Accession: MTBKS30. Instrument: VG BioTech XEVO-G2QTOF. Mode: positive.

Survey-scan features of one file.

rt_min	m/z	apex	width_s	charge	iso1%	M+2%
0.13	97.969	9.4e1	2	-	-	-
0.16	141.957	7.1e1	3	-	-	-
0.40	97.969	6.0e1	3	-	-	-
0.48	97.966	5.8e1	6	-	-	-
0.59	97.964	4.3e1	3	-	-	-
0.61	97.970	7.0e1	2	-	-	-
0.99	76.022	1.1e2	4	-	-	-
0.99	84.046	8.7e1	4	-	-	-
0.99	130.053	5.0e1	5	-	-	-
1.00	162.024	1.5e2	5	-	-	-
1.11	143.951	3.7e1	2	-	-	-
1.36	68.999	7.3e1	9	-	-	-
1.50	111.007	1.3e2	5	-	-	-
1.91	86.096	6.3e1	4	-	-	-
2.16	163.037	4.3e2	3	-	-	-
2.28	120.074	1.1e2	4	-	-	-
2.29	120.080	3.8e2	3	-	-	-
2.30	103.052	5.9e1	4	-	-	-
3.06	163.011	9.5e1	2	-	-	-
3.07	145.028	1.6e3	5	-	-	-
3.07	89.038	1.4e2	5	-	-	-
3.07	107.048	8.5e1	3	-	-	-
3.08	135.043	8.7e2	5	-	-	-
3.08	117.034	7.0e2	5	1	10	-
3.08	163.038	1.4e4	5	1	11	2
3.08	355.102	5.5e2	6	1	26	-
3.08	136.050	8.9e1	5	-	-	-
3.10	89.035	7.8e1	4	-	-	-
3.18	89.040	8.2e1	2	-	-	-
3.21	164.038	2.1e2	1	-	-	-
3.23	117.033	4.9e1	4	-	-	-
3.40	163.039	2.1e3	5	1	7	-
3.41	145.028	2.2e2	4	-	-	-
3.45	117.033	8.7e1	4	-	-	-
3.59	145.030	9.3e1	3	-	-	-
3.73	916.251	1.3e3	2	-	-	-
3.73	689.218	6.0e1	1	-	-	-
3.74	705.241	8.0e1	2	-	-	-
3.75	933.211	1.2e2	2	-	-	-
3.75	934.238	2.2e2	2	-	-	-
